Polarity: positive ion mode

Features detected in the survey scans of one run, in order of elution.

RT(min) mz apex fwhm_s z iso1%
16.13 282.283 7.4e1 17 - -
16.13 921.714 7.3e1 5 1 69
16.13 413.283 5.7e1 8 - -
16.13 660.494 4.8e1 5 - -
16.13 404.323 3.7e1 3 - -
16.14 573.406 1.8e2 8 - -
16.14 377.296 1.2e2 9 - -
16.14 625.636 1.1e2 8 - -
16.14 661.644 1.0e2 11 - -
16.14 443.336 1.0e2 6 - -
16.14 540.431 9.9e1 8 - -
16.14 556.580 8.8e1 10 - -
16.14 403.307 5.9e1 4 - -
16.14 369.313 5.5e1 6 - -
16.14 470.373 5.2e1 3 - -
16.15 656.590 1.8e2 5 - -
16.15 477.414 1.7e2 19 - -
16.15 438.388 1.7e2 9 - -
16.15 686.530 1.7e2 13 - -
16.15 491.423 1.6e2 6 - -
16.15 488.414 1.2e2 9 - -
16.15 647.615 1.2e2 4 - -
16.15 692.674 1.2e2 8 - -
16.15 500.421 9.4e1 6 - -
16.15 716.698 7.7e1 3 - -
16.15 730.713 6.4e1 8 - -
16.15 681.706 4.0e1 5 - -
16.15 610.177 3.8e1 6 - -
16.16 574.436 1.8e2 3 - -
16.16 640.581 1.7e2 18 - -
16.16 658.516 1.6e2 12 - -
16.16 688.662 1.4e2 31 - -
16.16 411.360 1.2e2 4 - -
16.16 527.540 9.8e1 8 - -
16.16 500.410 9.7e1 9 - -
16.16 460.388 9.7e1 3 - -
16.16 659.627 8.8e1 15 - -
16.16 429.323 8.0e1 19 - -
16.16 338.344 7.8e1 17 - -
16.16 394.343 7.4e1 8 - -
16.16 679.681 7.2e1 6 - -
16.16 458.369 6.9e1 8 - -
16.16 539.422 6.7e1 3 - -
16.16 352.307 6.0e1 15 - -
16.16 102.091 6.0e1 6 - -
16.16 395.344 5.7e1 6 - -
16.17 410.359 1.7e2 43 - -
16.17 335.280 1.3e2 36 - -
16.17 448.380 1.2e2 15 - -
16.17 446.367 1.1e2 4 - -
16.17 597.499 1.0e2 14 - -
16.17 666.579 9.5e1 4 - -
16.17 703.534 6.3e1 3 - -
16.17 418.336 5.9e1 2 - -
16.17 378.304 5.4e1 5 - -
16.18 503.431 1.8e2 12 - -
16.18 545.473 1.8e2 23 - -
16.18 698.628 1.6e2 5 - -
16.18 473.374 1.4e2 14 - -
16.18 439.385 1.3e2 7 - -
16.18 470.466 1.2e2 15 - -
16.18 649.640 1.2e2 9 - -
16.18 555.456 1.1e2 11 - -
16.18 355.302 9.1e1 31 - -
16.18 568.461 9.0e1 6 - -
16.18 431.341 7.8e1 9 - -
16.18 319.301 7.8e1 3 - -
16.18 612.646 7.1e1 4 - -
16.18 497.378 6.0e1 7 - -
16.18 149.027 5.9e1 20 - -
16.18 442.440 5.1e1 7 - -
16.18 708.724 4.4e1 3 - -
16.19 668.614 1.2e2 3 - -
16.19 686.653 1.1e2 5 - -
16.19 555.445 9.9e1 4 - -
16.19 455.434 9.0e1 4 - -
16.19 392.303 6.4e1 4 - -
16.19 273.174 6.3e1 34 - -
16.19 291.258 6.2e1 21 - -
16.19 693.701 5.1e1 13 - -
16.19 472.489 4.9e1 6 - -
16.19 387.271 4.7e1 5 - -
16.19 633.607 1.6e2 56 - -
16.19 487.390 1.5e2 31 - -
16.19 465.339 1.3e2 5 - -
16.19 542.568 9.3e1 15 - -
16.19 313.245 5.7e1 5 - -
16.20 676.661 1.7e2 14 - -
16.20 424.371 1.6e2 10 - -
16.20 486.403 1.0e2 7 - -
16.20 471.371 1.0e2 36 - -
16.20 921.718 6.3e1 5 - -
16.20 402.303 5.7e1 5 - -
16.20 430.334 4.7e1 4 - -
16.21 557.467 1.6e2 11 - -
16.21 391.294 1.5e2 35 - -
16.21 460.379 1.0e2 12 - -
16.21 638.544 9.0e1 6 - -
16.21 716.555 7.7e1 6 - -
16.21 419.340 7.2e1 5 - -
16.21 369.320 4.6e1 3 - -
16.22 489.408 1.8e2 9 - -
16.22 589.547 1.6e2 7 - -
16.22 475.398 1.5e2 36 - -
16.22 543.462 1.4e2 10 - -
16.22 663.658 9.7e1 3 - -
16.22 718.702 7.7e1 4 - -
16.22 703.551 7.7e1 6 - -
16.22 691.682 7.5e1 12 - -
16.22 727.641 7.5e1 9 - -
16.22 680.704 7.3e1 7 - -
16.23 621.599 1.8e2 5 - -
16.23 574.437 1.5e2 3 - -
16.23 678.676 1.5e2 37 - -
16.23 459.358 1.3e2 5 - -
16.23 575.432 1.3e2 6 - -
16.23 499.397 9.9e1 5 - -
16.23 665.667 9.8e1 9 - -
16.23 659.529 9.6e1 4 - -
16.23 457.360 9.0e1 14 - -
16.23 570.585 7.8e1 4 - -
16.23 389.287 6.9e1 8 - -
16.23 486.498 6.3e1 12 - -
16.23 663.466 6.1e1 9 - -
16.23 715.551 5.8e1 6 - -
16.23 667.680 5.7e1 5 - -
16.23 341.287 5.5e1 5 - -
16.24 479.426 1.8e2 9 - -
16.24 501.412 1.4e2 33 - -
16.24 698.611 1.3e2 3 - -
16.24 712.622 1.1e2 3 - -
16.24 629.576 1.1e2 5 - -
16.24 610.526 1.1e2 5 - -
16.24 740.658 8.0e1 7 - -
16.24 397.343 8.0e1 9 - -
16.24 730.563 5.4e1 2 - -
16.24 398.370 5.4e1 13 - -
16.24 382.339 4.2e1 5 - -
16.24 599.520 1.6e2 5 - -
16.24 559.490 1.6e2 4 - -
16.24 411.364 1.1e2 15 - -
16.24 611.626 9.4e1 7 - -
16.24 692.693 9.4e1 11 - -
16.24 612.178 5.5e1 4 - -
16.25 453.413 1.4e2 4 - -
16.25 643.562 1.3e2 8 - -
16.25 372.106 1.0e2 3 - -
16.25 570.593 8.9e1 5 - -
16.25 700.673 8.6e1 4 - -
16.25 593.160 8.5e1 3 - -
16.25 382.345 5.1e1 5 - -
16.25 610.186 4.9e1 4 - -
16.25 717.684 4.4e1 6 - -
16.25 715.688 4.4e1 6 - -
16.26 633.158 1.5e2 3 - -
16.26 635.619 1.4e2 7 - -
16.26 651.653 1.1e2 15 - -
16.26 366.318 1.0e2 11 - -
16.26 445.126 9.9e1 3 - -
16.26 527.532 9.4e1 8 - -
16.26 675.644 9.4e1 7 - -
16.26 223.069 8.6e1 3 - -
16.26 634.150 8.5e1 3 - -
16.26 716.693 8.2e1 7 - -
16.26 747.579 6.7e1 4 - -
16.26 356.313 4.0e1 6 - -
16.27 477.411 1.7e2 11 - -
16.27 453.407 1.6e2 32 - -
16.27 498.398 1.2e2 19 - -
16.27 663.645 1.2e2 11 - -
16.27 583.487 1.0e2 17 - -
16.27 682.606 9.9e1 5 - -
16.27 380.324 9.5e1 9 - -
16.27 394.351 8.0e1 9 - -
16.27 595.482 6.4e1 5 - -
16.27 732.727 5.8e1 8 - -
16.27 730.703 5.7e1 4 - -
16.28 697.440 1.8e2 3 - -
16.28 513.415 1.5e2 16 - -
16.28 647.626 1.4e2 5 - -
16.28 456.452 8.5e1 3 - -
16.28 714.568 7.6e1 4 - -
16.28 182.978 5.4e1 5 - -
16.28 414.401 4.6e1 4 - -
16.29 449.387 1.7e2 6 - -
16.29 467.431 1.4e2 10 - -
16.29 637.644 1.2e2 12 - -
16.29 513.408 1.1e2 6 - -
16.29 146.986 9.6e1 83 - -
16.29 409.355 9.0e1 13 - -
16.29 454.445 8.6e1 4 - -
16.29 611.519 8.2e1 3 - -
16.29 708.598 7.4e1 5 - -
16.29 444.355 6.5e1 17 - -
16.29 432.356 6.4e1 14 - -
16.29 405.323 5.5e1 13 - -
16.29 368.310 5.4e1 3 - -
16.29 660.492 5.1e1 5 - -
16.29 752.672 4.5e1 6 - -
16.30 498.404 1.6e2 7 - -
16.30 421.353 1.1e2 23 - -
16.30 746.572 1.0e2 10 - -
16.30 704.694 9.4e1 13 - -
16.30 486.395 8.9e1 9 - -
16.30 539.421 8.0e1 9 - -
16.30 427.389 8.0e1 4 - -
16.30 511.394 7.9e1 11 - -
16.30 660.503 6.8e1 4 - -
16.30 964.714 5.5e1 6 - -
16.30 425.374 1.3e2 3 - -
16.30 462.405 1.2e2 3 - -
16.30 555.452 1.2e2 4 - -
16.30 686.657 1.0e2 5 - -
16.30 336.311 8.2e1 4 - -
16.30 415.308 8.2e1 17 - -
16.30 677.672 8.0e1 6 - -
16.30 392.310 7.2e1 10 - -
16.30 369.315 5.6e1 7 - -
16.31 633.602 1.7e2 12 - -
16.31 454.380 1.5e2 4 - -
16.31 423.365 1.5e2 11 - -
16.31 631.599 1.2e2 4 - -
16.31 583.589 1.2e2 4 - -
16.31 443.340 1.0e2 19 - -
16.31 541.450 9.4e1 5 - -
16.31 921.702 8.8e1 9 1 52
16.31 407.339 7.4e1 18 - -
16.31 703.542 7.2e1 3 - -
16.31 431.342 5.3e1 2 - -
16.32 491.428 1.6e2 9 - -
16.32 617.577 1.6e2 47 - -
16.32 425.378 1.4e2 10 - -
16.32 377.295 1.2e2 13 - -
16.32 482.399 1.2e2 5 - -
16.32 692.694 9.9e1 9 - -
16.32 655.274 8.7e1 4 - -
16.32 639.281 8.5e1 4 - -
16.32 408.364 7.8e1 14 - -
16.32 417.318 7.0e1 11 - -
16.32 141.967 6.2e1 2 - -
16.32 720.718 6.2e1 5 - -
16.32 143.964 5.6e1 9 - -
16.32 730.706 5.3e1 3 - -
16.32 406.345 5.2e1 4 - -
16.32 313.245 5.0e1 9 - -
16.32 694.712 4.8e1 5 - -
16.33 654.589 1.3e2 8 - -
16.33 616.454 7.5e1 17 - -
16.33 368.318 6.4e1 12 - -
16.34 675.657 9.0e1 7 - -
16.34 746.566 8.7e1 4 - -
16.34 497.377 8.7e1 4 - -
16.34 681.582 7.5e1 4 - -
16.34 458.367 6.9e1 10 - -
16.34 965.746 4.6e1 4 - -
16.35 469.365 9.2e1 7 - -
16.35 925.640 7.2e1 6 - -
16.35 667.695 4.4e1 4 - -
16.35 621.604 1.6e2 3 - -
16.35 476.417 1.5e2 9 - -
16.35 585.506 1.4e2 7 - -
16.35 920.704 1.3e2 20 - -
16.35 335.283 1.2e2 22 - -
16.35 698.628 1.2e2 3 - -
16.35 675.640 1.1e2 6 - -
16.35 573.425 9.9e1 7 - -
16.35 397.347 8.7e1 4 - -
16.36 544.481 1.8e2 13 - -
16.36 479.431 1.7e2 9 - -
16.36 661.633 1.2e2 11 - -
16.36 635.627 1.2e2 6 - -
16.36 881.626 1.0e2 7 - -
16.36 499.506 8.5e1 21 - -
16.36 457.352 8.2e1 4 - -
16.36 412.385 7.0e1 12 - -
16.36 747.559 6.3e1 6 - -
16.36 413.383 5.0e1 4 - -
16.36 922.721 5.0e1 5 - -
16.37 649.633 1.2e2 12 - -
16.37 881.611 9.3e1 6 - -
16.37 389.291 8.6e1 27 - -
16.37 556.581 8.2e1 5 - -
16.37 706.701 7.9e1 3 - -
16.37 689.654 6.8e1 5 - -
16.37 398.363 4.9e1 5 - -
16.38 533.471 1.8e2 5 - -
16.38 441.366 1.8e2 10 - -
16.38 545.478 1.7e2 4 - -
16.38 626.550 1.5e2 7 - -
16.38 451.400 1.5e2 4 - -
16.38 488.413 1.4e2 18 - -
16.38 631.586 1.4e2 20 - -
16.38 877.661 1.0e2 7 1 55
16.38 419.357 9.6e1 3 - -
16.38 103.960 6.7e1 64 - -
16.38 395.336 6.6e1 5 - -
16.38 713.638 5.9e1 4 - -
16.38 890.680 4.8e1 5 - -
16.39 654.597 1.5e2 10 - -
16.39 366.318 9.3e1 6 - -
16.39 623.519 8.4e1 5 - -
16.39 581.483 6.9e1 4 - -
16.39 718.698 6.4e1 8 - -
16.40 684.617 1.4e2 3 - -
16.40 629.559 1.3e2 6 - -
16.40 625.632 9.9e1 6 - -
16.40 624.520 8.3e1 5 - -
16.40 567.446 6.3e1 5 - -
16.40 186.981 5.5e1 6 - -
16.41 612.543 1.9e2 10 - -
16.41 379.308 1.8e2 73 - -
16.41 837.594 1.5e2 7 - -
16.41 487.389 1.4e2 3 - -
16.41 611.626 9.4e1 5 - -
16.41 610.516 9.2e1 7 - -
16.41 527.540 8.6e1 26 - -
16.41 570.600 7.1e1 4 - -
16.41 795.580 6.4e1 3 - -
16.41 406.341 6.2e1 6 - -
16.41 791.594 6.0e1 4 - -
16.41 437.384 1.5e2 11 - -
16.41 690.676 1.4e2 17 - -
16.41 661.624 1.3e2 7 - -
16.41 542.557 1.0e2 4 - -
16.41 802.619 7.4e1 9 1 61
16.41 653.663 7.0e1 6 - -
16.41 354.291 6.8e1 9 - -
16.41 691.505 4.9e1 4 - -
16.42 789.610 1.7e2 6 1 65
16.42 495.457 1.6e2 5 - -
16.42 655.563 1.1e2 12 - -
16.42 448.386 9.8e1 6 - -
16.42 665.680 6.7e1 6 - -
16.42 431.342 6.5e1 6 - -
16.42 368.312 6.3e1 5 - -
16.42 846.665 5.7e1 5 - -
16.42 217.109 5.2e1 29 - -
16.42 486.505 4.7e1 5 - -
16.42 934.722 4.4e1 3 - -
16.43 656.589 1.8e2 4 - -
16.43 450.400 1.4e2 8 - -
16.43 617.581 1.3e2 3 - -
16.43 499.400 1.2e2 6 - -
16.43 357.264 1.1e2 13 - -
16.43 411.366 1.0e2 4 - -
16.43 486.402 9.9e1 4 - -
16.43 699.622 7.9e1 4 - -
16.43 653.559 7.2e1 5 - -
16.43 921.713 6.0e1 11 - -
16.43 444.361 5.7e1 4 - -
16.43 835.632 4.1e1 6 - -
16.44 553.550 1.8e2 7 - -
16.44 704.698 9.5e1 20 1 62
16.44 637.538 7.1e1 3 - -
16.44 456.448 7.1e1 5 - -
16.44 714.543 6.5e1 3 - -
16.44 809.541 6.3e1 6 - -
16.44 352.305 6.1e1 21 - -
16.44 102.095 5.4e1 14 - -
16.45 467.424 1.8e2 10 - -
16.45 464.414 1.6e2 6 - -
16.45 793.563 1.5e2 7 1 52
16.45 453.408 1.3e2 11 - -
16.45 677.662 9.7e1 5 - -
16.45 611.517 9.2e1 4 - -
16.45 730.458 7.8e1 4 - -
16.45 554.448 7.5e1 6 - -
16.46 556.457 1.7e2 5 - -
16.46 658.614 1.7e2 9 - -
16.46 638.648 1.5e2 4 - -
16.46 423.360 1.4e2 8 - -
16.46 425.380 1.3e2 14 - -
16.46 439.390 1.2e2 11 - -
16.46 673.587 1.2e2 5 - -
16.46 470.465 9.8e1 4 - -
16.46 665.667 9.6e1 15 - -
16.46 616.470 8.9e1 8 - -
16.46 765.515 7.5e1 3 - -
16.46 497.380 6.9e1 4 - -
16.46 672.526 6.8e1 5 - -
16.46 689.670 6.6e1 5 - -
16.46 395.348 5.4e1 11 - -
16.46 449.383 1.8e2 44 - -
16.46 583.596 1.5e2 17 - -
16.46 527.431 1.4e2 16 - -
16.46 623.627 1.3e2 9 - -
16.46 601.543 1.2e2 6 - -
16.46 425.374 1.2e2 4 - -
16.46 514.433 1.1e2 7 - -
16.46 645.606 1.1e2 9 - -
16.46 433.355 1.1e2 43 - -
16.46 366.317 9.9e1 6 - -
16.46 703.684 6.5e1 19 - -
16.46 402.300 6.1e1 5 - -
16.46 717.557 6.1e1 9 - -
16.46 291.254 5.0e1 4 - -
16.46 406.351 4.7e1 4 - -
16.47 525.506 1.8e2 7 - -
16.47 410.354 1.6e2 5 - -
16.47 599.525 1.6e2 4 - -
